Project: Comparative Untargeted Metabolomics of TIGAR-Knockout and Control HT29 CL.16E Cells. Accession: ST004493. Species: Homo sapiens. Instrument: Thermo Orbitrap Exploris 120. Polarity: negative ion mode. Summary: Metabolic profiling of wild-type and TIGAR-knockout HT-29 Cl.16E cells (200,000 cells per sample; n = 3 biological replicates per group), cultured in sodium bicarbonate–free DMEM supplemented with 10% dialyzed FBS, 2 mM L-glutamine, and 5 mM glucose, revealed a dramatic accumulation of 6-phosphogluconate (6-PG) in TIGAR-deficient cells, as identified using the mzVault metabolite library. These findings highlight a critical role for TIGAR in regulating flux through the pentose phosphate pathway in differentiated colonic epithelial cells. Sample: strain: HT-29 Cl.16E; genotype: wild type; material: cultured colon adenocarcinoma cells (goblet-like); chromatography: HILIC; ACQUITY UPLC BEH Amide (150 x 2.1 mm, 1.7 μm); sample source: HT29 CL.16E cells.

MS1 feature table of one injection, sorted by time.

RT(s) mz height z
106 840.5319 1.2e6 1
106 842.5499 6.9e5 -
106 794.5469 3.0e6 -
106 796.5442 1.1e6 -
106 371.1042 7.5e5 1
106 795.5320 1.0e6 -
106 300.0676 4.7e5 -
109 790.5163 7.0e5 -
109 333.1112 6.3e5 1
110 129.0558 5.1e6 1
112 348.1326 8.5e5 -
117 276.0296 9.8e5 -
117 277.0137 6.7e5 -
117 351.1024 8.3e5 -
119 349.1054 2.2e6 1
121 346.1169 1.7e6 -
122 300.0396 5.1e5 -
125 99.0088 5.1e5 -
126 279.0293 5.8e5 -
126 780.5321 5.3e5 -
127 752.5366 8.6e5 1
129 778.5162 5.0e5 -
129 474.2624 8.1e5 -
130 476.2781 1.1e6 1
130 172.0404 6.3e5 -
132 552.2732 2.7e6 -
134 553.2766 8.6e5 -
134 513.3200 7.5e5 1
135 764.5004 2.7e6 -
135 768.5119 2.2e6 1
135 96.9601 8.5e5 -
135 206.0207 5.0e5 -
135 746.5132 1.2e6 1
135 554.2894 9.4e5 -
136 528.2732 3.5e6 1
136 765.5038 1.3e6 -
136 943.0135 8.1e5 -
136 171.0564 4.6e5 -
139 75.0087 9.5e5 -
140 185.0036 1.5e6 -
140 183.0066 4.1e6 -
140 115.0401 2.6e6 -
140 240.0281 2.5e6 -
141 507.2922 6.0e5 -
142 109.9420 5.4e5 -
142 752.5009 4.7e5 -
142 177.0404 1.4e6 -
143 506.2888 2.3e6 -
143 723.5168 4.3e5 -
143 332.0591 1.9e6 -
144 334.0561 6.4e5 -
144 242.0251 8.8e5 -
145 80.9652 3.9e6 -
145 739.4882 9.8e5 -
145 721.5008 6.3e5 -
146 243.0961 1.9e6 -
146 722.5137 8.5e5 -
146 768.0007 4.3e5 -
147 720.4975 1.4e6 -
147 740.5002 7.7e5 -
147 157.0771 7.4e5 -
147 740.4819 7.3e5 1
147 748.5293 6.0e5 -
147 526.2575 2.6e6 1
147 738.4848 2.4e6 -
147 137.9867 1.3e6 -
147 287.0860 5.4e5 -
148 238.0122 8.6e5 -
150 201.0670 7.6e5 -
152 504.2731 4.5e5 1
152 195.0081 6.1e5 -
153 158.8709 6.8e5 -
153 697.3298 5.2e5 -
154 87.0087 2.6e6 -
154 766.0037 4.3e5 -
154 167.8367 1.3e6 -
155 114.9363 4.3e6 -
155 116.9345 2.0e6 -
155 125.9003 1.3e6 -
155 169.8337 1.1e6 -
155 837.5069 6.3e5 -
155 123.9021 2.8e6 -
155 149.9867 5.1e5 -
155 127.8973 4.6e5 -
156 125.8991 6.7e5 -
156 730.0028 4.9e5 -
156 195.9761 8.7e5 -
156 978.0164 6.8e5 -
156 712.4691 5.4e5 -
156 1016.6800 4.4e5 -
157 231.0277 1.2e6 -
157 980.6792 8.6e5 -
157 945.5102 6.7e5 -
157 982.6765 6.1e5 -
157 498.9903 5.0e5 -
157 116.0353 4.8e5 -
157 391.0698 4.7e5 -
157 694.6669 1.0e6 -
157 695.3327 9.5e5 -
157 193.9791 6.6e5 -
